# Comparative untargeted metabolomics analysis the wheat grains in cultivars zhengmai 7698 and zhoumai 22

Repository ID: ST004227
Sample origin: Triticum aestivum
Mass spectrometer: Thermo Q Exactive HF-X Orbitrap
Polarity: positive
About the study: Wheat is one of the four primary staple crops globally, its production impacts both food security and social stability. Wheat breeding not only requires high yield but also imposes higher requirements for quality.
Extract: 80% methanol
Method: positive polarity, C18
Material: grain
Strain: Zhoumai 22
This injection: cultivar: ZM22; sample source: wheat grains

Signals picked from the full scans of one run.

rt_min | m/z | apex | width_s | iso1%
5.67 | 1244.814 | 8.0e6 | 3 | 84
5.67 | 387.144 | 7.0e6 | 18 | -
5.67 | 575.304 | 5.2e6 | 23 | -
5.67 | 619.178 | 5.1e6 | 7 | -
5.67 | 1244.563 | 5.1e6 | 5 | 165
5.67 | 123.081 | 4.9e6 | 23 | -
5.67 | 605.200 | 4.6e6 | 13 | -
5.67 | 607.216 | 4.3e6 | 9 | -
5.68 | 561.325 | 2.1e7 | 9 | 30
5.68 | 375.264 | 1.9e7 | 14 | 26
5.68 | 455.310 | 1.2e7 | 14 | -
5.68 | 560.313 | 1.2e7 | 11 | -
5.68 | 647.326 | 1.2e7 | 8 | 32
5.68 | 357.254 | 1.2e7 | 11 | 25
5.68 | 393.117 | 1.1e7 | 5 | -
5.68 | 833.300 | 6.9e6 | 7 | 52
5.68 | 515.155 | 5.8e6 | 5 | -
5.68 | 643.239 | 5.8e6 | 13 | 42
5.68 | 221.115 | 4.9e6 | 12 | -
5.68 | 501.306 | 4.7e6 | 6 | -
5.69 | 289.068 | 9.5e6 | 4 | -
5.69 | 129.055 | 6.6e6 | 5 | -
5.69 | 241.105 | 4.4e6 | 5 | -
5.70 | 415.257 | 2.9e7 | 7 | 27
5.70 | 285.131 | 2.4e7 | 5 | 13
5.70 | 359.131 | 1.4e7 | 5 | 16
5.70 | 161.081 | 6.4e6 | 4 | -
5.70 | 227.164 | 6.2e6 | 5 | -
5.70 | 245.139 | 5.8e6 | 5 | -
5.70 | 523.179 | 4.3e6 | 4 | -
5.71 | 497.200 | 2.8e7 | 5 | 26
5.71 | 665.221 | 1.1e7 | 5 | 39
5.71 | 389.142 | 1.1e7 | 6 | 15
5.71 | 414.255 | 8.8e6 | 30 | -
5.71 | 191.143 | 8.8e6 | 7 | -
5.71 | 453.173 | 8.2e6 | 5 | -
5.71 | 209.154 | 7.2e6 | 8 | -
5.71 | 843.232 | 5.5e6 | 9 | 41
5.71 | 146.060 | 5.1e6 | 5 | -
5.71 | 615.242 | 5.0e6 | 6 | -
5.71 | 169.120 | 4.6e6 | 4 | -
5.71 | 831.284 | 4.6e6 | 6 | 54
5.71 | 481.206 | 4.5e6 | 9 | -
5.71 | 327.084 | 3.9e6 | 5 | -
5.72 | 451.278 | 2.5e7 | 21 | 24
5.72 | 479.189 | 1.8e7 | 8 | 23
5.72 | 301.162 | 1.7e7 | 5 | 16
5.72 | 241.144 | 1.6e7 | 5 | 15
5.72 | 557.293 | 1.5e7 | 27 | -
5.72 | 269.136 | 1.1e7 | 5 | -
5.72 | 275.092 | 9.0e6 | 5 | -
5.72 | 635.210 | 6.8e6 | 5 | 40
5.72 | 457.206 | 4.7e6 | 6 | -
5.72 | 305.100 | 4.7e6 | 5 | -
5.72 | 409.090 | 3.9e6 | 5 | -
5.72 | 427.194 | 3.8e6 | 5 | -
5.73 | 435.284 | 2.3e7 | 16 | 27
5.73 | 263.126 | 2.2e7 | 5 | 14
5.73 | 323.147 | 8.4e6 | 6 | -
5.73 | 443.226 | 6.8e6 | 6 | 23
5.73 | 297.074 | 4.4e6 | 4 | -
5.73 | 224.126 | 3.9e6 | 4 | -
5.74 | 393.189 | 2.4e7 | 8 | 20
5.74 | 311.147 | 1.8e7 | 4 | 16
5.74 | 133.101 | 8.5e6 | 21 | -
5.74 | 240.157 | 8.1e6 | 4 | -
5.74 | 116.107 | 4.9e6 | 4 | -
5.75 | 441.246 | 1.2e7 | 21 | 26
5.75 | 383.204 | 7.0e6 | 15 | -
5.75 | 439.230 | 6.5e6 | 19 | -
5.75 | 137.096 | 5.2e6 | 29 | -
5.75 | 619.320 | 3.8e6 | 6 | -
5.76 | 163.076 | 2.0e7 | 4 | 12
5.76 | 307.188 | 7.1e6 | 9 | -
5.76 | 185.057 | 4.7e6 | 4 | -
5.76 | 307.152 | 4.6e6 | 27 | -
5.76 | 383.111 | 4.4e6 | 5 | -
5.77 | 961.170 | 1.9e7 | 6 | 112
5.77 | 1254.556 | 7.1e6 | 5 | 173
5.77 | 946.664 | 6.0e6 | 6 | -
5.77 | 241.068 | 5.8e6 | 4 | -
5.77 | 1280.891 | 5.8e6 | 4 | 211
5.77 | 218.212 | 5.1e6 | 4 | -
5.77 | 195.063 | 4.7e6 | 5 | -
5.78 | 961.420 | 2.2e7 | 6 | 69
5.78 | 955.925 | 2.1e7 | 5 | 63
5.78 | 955.675 | 1.7e7 | 5 | 98
5.78 | 947.165 | 1.4e7 | 6 | 62
5.78 | 941.670 | 1.2e7 | 5 | 68
5.78 | 960.919 | 1.1e7 | 5 | -
5.78 | 941.419 | 1.1e7 | 6 | 92
5.78 | 1273.564 | 9.6e6 | 5 | 219
5.78 | 955.424 | 8.9e6 | 5 | -
5.78 | 966.916 | 6.4e6 | 5 | 59
5.78 | 941.169 | 5.8e6 | 4 | -
5.78 | 573.288 | 4.3e6 | 25 | -
5.78 | 475.279 | 4.3e6 | 9 | -
5.79 | 946.914 | 1.3e7 | 6 | 94
5.79 | 233.115 | 8.9e6 | 6 | -
5.79 | 321.131 | 8.3e6 | 4 | -
5.79 | 273.167 | 6.6e6 | 5 | -
5.80 | 330.131 | 4.9e6 | 3 | -
5.80 | 283.152 | 4.1e6 | 29 | -
5.81 | 261.110 | 2.3e7 | 5 | 14
5.81 | 399.163 | 1.6e7 | 4 | 21
5.81 | 705.367 | 1.0e7 | 11 | -
5.81 | 703.351 | 7.1e6 | 14 | -
5.83 | 414.337 | 6.3e6 | 4 | 34
5.83 | 357.152 | 4.8e6 | 5 | -
5.84 | 222.147 | 1.8e7 | 5 | -
5.84 | 223.131 | 1.8e7 | 9 | 12
5.84 | 557.165 | 1.7e7 | 5 | 32
5.84 | 308.222 | 1.3e7 | 5 | 19
5.84 | 217.144 | 1.2e7 | 4 | -
5.84 | 233.076 | 1.1e7 | 4 | -
5.84 | 621.336 | 8.0e6 | 6 | -
5.84 | 259.086 | 6.7e6 | 4 | -
5.84 | 645.310 | 5.1e6 | 19 | -
5.84 | 161.096 | 4.3e6 | 5 | -
5.84 | 265.070 | 4.1e6 | 4 | -
5.84 | 201.089 | 4.0e6 | 4 | -
5.85 | 342.116 | 2.1e7 | 5 | 16
5.85 | 267.120 | 1.7e7 | 8 | 14
5.85 | 379.296 | 6.3e6 | 21 | -
5.85 | 191.104 | 5.3e6 | 8 | -
5.85 | 320.134 | 5.2e6 | 5 | -
5.85 | 558.297 | 4.8e6 | 26 | -
5.85 | 649.340 | 4.7e6 | 7 | -
5.85 | 243.089 | 4.6e6 | 4 | -
5.86 | 367.209 | 2.5e7 | 16 | 23
5.86 | 789.353 | 5.5e6 | 21 | 46
5.86 | 391.245 | 5.1e6 | 14 | -
5.86 | 391.209 | 4.3e6 | 37 | -
5.87 | 195.099 | 1.6e7 | 5 | -
5.87 | 235.131 | 8.9e6 | 5 | -
5.87 | 695.231 | 8.8e6 | 5 | 32
5.87 | 417.284 | 7.1e6 | 2 | -
5.88 | 167.104 | 1.4e7 | 4 | -
5.88 | 365.194 | 1.3e7 | 22 | 20
5.88 | 249.110 | 8.7e6 | 5 | -
5.88 | 109.101 | 6.1e6 | 6 | -
5.88 | 277.141 | 5.3e6 | 28 | -
5.88 | 175.097 | 4.9e6 | 4 | -
5.88 | 199.130 | 4.3e6 | 4 | -
5.88 | 207.099 | 4.2e6 | 14 | -
5.88 | 217.081 | 4.0e6 | 4 | -
5.88 | 263.173 | 3.9e6 | 4 | -
5.89 | 793.383 | 9.5e6 | 9 | 39
5.89 | 267.157 | 7.3e6 | 25 | -
5.89 | 287.125 | 7.2e6 | 4 | -
5.89 | 665.221 | 5.3e6 | 5 | 36
5.89 | 279.157 | 4.8e6 | 39 | -
5.89 | 243.099 | 3.7e6 | 3 | -
5.90 | 397.184 | 1.5e7 | 5 | 17
5.90 | 563.340 | 6.5e6 | 7 | 30
5.90 | 251.162 | 6.3e6 | 5 | -
5.90 | 438.302 | 4.2e6 | 20 | -
5.90 | 293.136 | 4.2e6 | 43 | -
5.91 | 471.163 | 1.1e7 | 5 | 25
5.91 | 238.142 | 1.1e7 | 4 | -
5.91 | 197.115 | 9.9e6 | 5 | -
5.91 | 215.125 | 8.4e6 | 6 | -
5.91 | 345.131 | 3.9e6 | 5 | -
5.92 | 411.236 | 1.8e7 | 29 | 25
5.92 | 653.312 | 7.0e6 | 8 | 37
5.92 | 195.087 | 6.7e6 | 9 | -
5.92 | 195.066 | 6.6e6 | 4 | -
5.93 | 301.105 | 2.4e7 | 5 | 15
5.93 | 707.382 | 6.3e6 | 9 | 36
5.93 | 271.169 | 5.0e6 | 5 | -
5.93 | 326.194 | 4.0e6 | 4 | -
5.94 | 254.173 | 1.3e7 | 4 | 16
5.94 | 223.094 | 8.5e6 | 5 | -
5.94 | 125.096 | 7.0e6 | 5 | -
5.94 | 189.038 | 4.1e6 | 10 | -
5.95 | 323.258 | 1.4e7 | 9 | 22
5.95 | 791.368 | 7.7e6 | 18 | -
5.95 | 443.262 | 6.7e6 | 10 | 28
5.95 | 371.047 | 4.8e6 | 4 | -
5.95 | 287.237 | 3.8e6 | 26 | -
5.96 | 305.248 | 1.8e7 | 16 | 21
5.96 | 325.274 | 1.7e7 | 8 | 27
5.96 | 185.057 | 8.4e6 | 4 | -
5.96 | 163.076 | 8.0e6 | 4 | -
5.96 | 451.305 | 5.6e6 | 9 | 28
5.97 | 467.300 | 9.1e6 | 9 | 28
5.97 | 733.364 | 6.2e6 | 8 | 45
5.97 | 795.339 | 4.8e6 | 9 | 42
5.97 | 555.278 | 4.5e6 | 25 | -
5.97 | 303.232 | 4.5e6 | 43 | -
5.97 | 145.065 | 3.9e6 | 4 | -
5.97 | 717.369 | 3.8e6 | 7 | -
5.97 | 797.354 | 3.8e6 | 9 | 36
5.97 | 565.296 | 3.8e6 | 12 | -
5.97 | 394.257 | 3.7e6 | 12 | -
5.98 | 237.110 | 1.3e7 | 4 | -
5.98 | 423.235 | 1.3e7 | 21 | 23
5.98 | 331.209 | 6.5e6 | 5 | -
5.98 | 224.162 | 5.5e6 | 4 | -
5.98 | 469.316 | 4.5e6 | 10 | -
5.99 | 689.372 | 2.3e7 | 10 | 34
5.99 | 541.298 | 2.1e7 | 21 | 27
5.99 | 281.172 | 9.7e6 | 12 | -
5.99 | 203.053 | 4.0e6 | 33 | -
6.00 | 457.268 | 6.5e6 | 6 | -
6.00 | 461.178 | 5.7e6 | 8 | -
6.00 | 455.310 | 4.8e6 | 11 | -
6.00 | 237.146 | 4.1e6 | 9 | -
6.01 | 313.235 | 3.9e6 | 7 | -
6.02 | 347.231 | 1.6e7 | 4 | 21
6.02 | 231.136 | 5.2e6 | 6 | -
6.02 | 136.022 | 4.3e6 | 5 | -
6.02 | 485.310 | 3.8e6 | 17 | -
6.03 | 439.314 | 2.2e7 | 5 | 23
6.03 | 417.332 | 1.5e7 | 5 | 23
6.03 | 369.225 | 1.3e7 | 9 | 19
6.03 | 191.104 | 8.7e6 | 4 | -
6.03 | 221.115 | 6.6e6 | 6 | -
6.03 | 307.263 | 1.5e7 | 27 | 22
6.03 | 377.230 | 1.3e7 | 11 | 22
6.03 | 225.110 | 1.0e7 | 5 | -
6.03 | 637.317 | 8.8e6 | 6 | 29
6.03 | 627.299 | 7.3e6 | 21 | 35
6.03 | 415.244 | 4.2e6 | 6 | -
6.03 | 121.101 | 3.8e6 | 34 | -
6.04 | 557.331 | 1.2e7 | 5 | 31
6.04 | 313.162 | 6.1e6 | 4 | -
6.05 | 331.115 | 2.0e7 | 4 | 19
6.05 | 635.301 | 6.5e6 | 5 | 27
6.06 | 687.356 | 2.5e7 | 9 | 35
6.06 | 325.105 | 1.6e7 | 4 | 19
6.06 | 289.253 | 1.3e7 | 19 | 23
6.06 | 393.188 | 6.1e6 | 5 | -
6.06 | 341.100 | 5.3e6 | 5 | -
6.06 | 337.237 | 4.6e6 | 43 | -
6.06 | 477.210 | 4.6e6 | 8 | 24
6.06 | 499.305 | 4.2e6 | 8 | 36
6.06 | 369.131 | 4.0e6 | 5 | -
6.07 | 365.230 | 4.7e6 | 26 | -
6.07 | 374.230 | 4.3e6 | 6 | -
6.07 | 329.193 | 3.9e6 | 6 | -
6.08 | 347.146 | 1.7e7 | 5 | 19
6.08 | 291.268 | 1.6e7 | 8 | 20
6.08 | 421.220 | 1.0e7 | 14 | 22
6.08 | 315.120 | 7.6e6 | 5 | -
6.08 | 350.254 | 7.4e6 | 5 | -
6.08 | 510.267 | 5.3e6 | 4 | -
6.08 | 396.272 | 5.2e6 | 6 | -
6.08 | 267.121 | 4.0e6 | 5 | -
6.08 | 319.227 | 3.9e6 | 42 | -
6.09 | 363.178 | 2.7e7 | 5 | 21
6.09 | 757.362 | 2.0e7 | 8 | 43
6.09 | 459.284 | 4.6e6 | 9 | 30
6.09 | 323.183 | 3.9e6 | 45 | -
6.10 | 252.157 | 2.6e7 | 4 | 14
6.10 | 195.099 | 1.2e7 | 4 | -
6.10 | 352.246 | 1.0e7 | 6 | 19
6.10 | 212.165 | 4.3e6 | 4 | -
6.10 | 281.234 | 4.0e6 | 4 | -
6.10 | 340.209 | 3.8e6 | 4 | -
6.11 | 381.311 | 1.8e7 | 5 | 23
6.11 | 358.228 | 8.8e6 | 4 | 24
6.11 | 442.368 | 8.4e6 | 6 | 31
6.11 | 403.293 | 7.9e6 | 5 | 23
6.11 | 351.178 | 6.0e6 | 6 | -
6.11 | 231.063 | 4.6e6 | 4 | -
6.11 | 523.288 | 4.5e6 | 9 | -
6.12 | 236.072 | 1.5e7 | 4 | -
6.12 | 214.180 | 4.8e6 | 5 | -
6.12 | 214.090 | 4.8e6 | 4 | -
6.13 | 268.188 | 2.9e7 | 4 | 16
6.13 | 237.110 | 9.2e6 | 6 | -
6.14 | 339.120 | 2.2e7 | 4 | 19
6.14 | 347.183 | 2.1e7 | 15 | 18
6.14 | 439.100 | 4.0e6 | 4 | -
6.15 | 415.256 | 2.5e7 | 5 | 24
6.15 | 671.361 | 1.3e7 | 8 | 33
6.15 | 419.204 | 6.4e6 | 5 | 23
6.16 | 181.122 | 2.9e7 | 4 | 12
6.16 | 246.243 | 1.3e7 | 4 | 13
6.16 | 223.131 | 1.0e7 | 6 | 14
6.16 | 264.232 | 8.8e6 | 5 | -
6.17 | 421.304 | 7.5e6 | 14 | 25
6.17 | 389.251 | 7.2e6 | 5 | -
6.17 | 399.322 | 5.7e6 | 20 | 22
6.17 | 151.075 | 5.5e6 | 5 | -
6.17 | 238.178 | 5.1e6 | 5 | -
6.18 | 399.262 | 2.1e7 | 4 | 25
6.19 | 235.131 | 1.2e7 | 6 | 15
6.19 | 525.101 | 7.4e6 | 5 | 23
6.19 | 195.138 | 4.1e6 | 5 | -
6.19 | 439.328 | 4.0e6 | 4 | -
6.20 | 405.225 | 2.3e7 | 12 | 20
6.20 | 372.244 | 1.2e7 | 4 | 36
6.20 | 403.209 | 1.0e7 | 9 | -
6.20 | 257.112 | 4.3e6 | 4 | -
6.21 | 401.337 | 2.3e7 | 5 | 24
6.21 | 209.115 | 1.4e7 | 4 | -
6.21 | 177.088 | 9.3e6 | 4 | -
6.21 | 155.107 | 4.3e6 | 5 | -
6.22 | 367.179 | 4.8e6 | 7 | -
6.23 | 239.125 | 2.7e7 | 4 | 11
6.23 | 369.225 | 1.3e7 | 5 | 18
6.23 | 373.197 | 8.1e6 | 12 | 20
6.23 | 558.248 | 4.4e6 | 5 | -
6.24 | 270.147 | 9.8e6 | 4 | 17
6.24 | 321.167 | 5.5e6 | 8 | -
6.24 | 461.299 | 4.1e6 | 8 | 36
6.24 | 261.108 | 4.0e6 | 5 | -
6.24 | 419.239 | 3.9e6 | 12 | -
6.24 | 526.222 | 3.8e6 | 4 | -
6.25 | 437.216 | 1.7e7 | 4 | 21
6.25 | 183.136 | 6.3e6 | 4 | -
6.25 | 339.253 | 4.3e6 | 35 | -
6.25 | 117.091 | 4.0e6 | 8 | -
6.26 | 425.251 | 2.4e7 | 17 | 23
6.26 | 399.272 | 2.4e7 | 8 | 22
6.26 | 325.274 | 2.1e7 | 5 | 22
6.26 | 445.247 | 6.4e6 | 5 | 27
6.26 | 539.282 | 5.9e6 | 15 | 27
6.28 | 255.157 | 8.4e6 | 5 | -
6.29 | 323.258 | 1.8e7 | 8 | 21
6.29 | 279.232 | 8.7e6 | 4 | 19
6.29 | 371.210 | 5.1e6 | 4 | -
6.29 | 297.242 | 4.3e6 | 4 | -
6.29 | 333.167 | 3.9e6 | 6 | -
6.29 | 397.235 | 3.8e6 | 6 | -
6.30 | 549.302 | 4.1e6 | 13 | 25
6.31 | 359.269 | 1.5e7 | 14 | 25
6.31 | 348.214 | 1.2e7 | 9 | 23
6.31 | 166.120 | 1.0e7 | 4 | -
6.31 | 305.172 | 9.4e6 | 5 | 19
6.31 | 163.039 | 9.2e6 | 4 | -
6.31 | 226.180 | 8.0e6 | 4 | -
6.31 | 181.050 | 5.6e6 | 4 | -
6.31 | 244.191 | 5.2e6 | 4 | -
6.31 | 341.268 | 4.9e6 | 9 | 29
6.31 | 288.155 | 4.1e6 | 4 | -
6.32 | 399.261 | 2.5e7 | 4 | 25
6.32 | 409.219 | 2.1e7 | 5 | 22
6.32 | 149.023 | 1.1e7 | 4 | -
6.32 | 233.151 | 7.6e6 | 4 | -
6.32 | 547.285 | 5.3e6 | 9 | -
6.32 | 225.146 | 4.7e6 | 5 | -
6.32 | 411.271 | 4.7e6 | 11 | -
6.32 | 511.339 | 4.1e6 | 4 | -
6.32 | 467.300 | 4.0e6 | 11 | -
6.33 | 417.332 | 2.4e7 | 5 | 26
6.33 | 251.125 | 2.4e7 | 4 | 12
6.33 | 345.167 | 1.1e7 | 4 | 21
6.33 | 335.183 | 5.3e6 | 8 | -
6.33 | 211.130 | 5.2e6 | 5 | -
6.33 | 385.294 | 5.0e6 | 4 | -
6.33 | 243.097 | 4.7e6 | 4 | -
6.34 | 267.097 | 2.3e7 | 4 | 15
6.34 | 250.178 | 2.1e7 | 4 | 16
6.34 | 181.122 | 1.5e7 | 4 | -
6.34 | 293.106 | 1.0e7 | 4 | 17
6.34 | 325.132 | 5.8e6 | 4 | -
6.34 | 199.133 | 4.3e6 | 4 | -
6.35 | 375.212 | 1.6e7 | 8 | 28
6.35 | 228.196 | 8.4e6 | 5 | -
6.35 | 307.085 | 6.7e6 | 4 | -
6.35 | 241.177 | 6.2e6 | 3 | -
6.35 | 402.341 | 4.6e6 | 5 | -
6.36 | 369.194 | 8.6e6 | 8 | 27
6.36 | 295.227 | 6.9e6 | 8 | -
6.36 | 447.293 | 6.7e6 | 5 | -
6.36 | 227.164 | 4.5e6 | 6 | -
6.37 | 329.172 | 2.9e7 | 8 | 18
6.37 | 765.468 | 1.6e7 | 4 | 45
6.37 | 279.093 | 1.2e7 | 5 | 21
6.37 | 301.075 | 1.2e7 | 5 | 17
6.37 | 787.450 | 1.1e7 | 3 | 50
6.37 | 273.185 | 8.3e6 | 5 | -
6.37 | 344.258 | 7.9e6 | 4 | -
6.37 | 466.229 | 6.2e6 | 5 | -
6.37 | 223.620 | 5.7e6 | 5 | 48
6.38 | 121.065 | 2.9e7 | 2 | 11
6.38 | 291.195 | 2.4e7 | 6 | 23
6.38 | 408.285 | 1.8e7 | 4 | 32
6.38 | 414.215 | 1.5e7 | 5 | 24
6.38 | 754.547 | 8.2e6 | 3 | 39
6.38 | 289.180 | 8.2e6 | 7 | -
6.38 | 460.212 | 4.9e6 | 5 | 37
6.38 | 422.259 | 4.3e6 | 5 | -
6.39 | 790.379 | 1.6e7 | 4 | 48
6.39 | 213.146 | 8.0e6 | 5 | -
6.39 | 489.226 | 8.0e6 | 3 | -
6.39 | 119.049 | 5.1e6 | 5 | -
6.39 | 245.093 | 5.0e6 | 3 | 42
6.40 | 267.123 | 2.6e7 | 6 | 18
6.40 | 406.154 | 2.4e7 | 3 | 61
6.40 | 229.080 | 1.4e7 | 5 | 28
6.40 | 455.155 | 1.1e7 | 5 | 36
6.40 | 493.114 | 9.2e6 | 4 | 24
6.40 | 369.169 | 7.5e6 | 5 | 30
6.40 | 213.067 | 7.4e6 | 5 | 24
6.40 | 281.102 | 5.7e6 | 6 | -
6.40 | 599.240 | 4.7e6 | 2 | 103
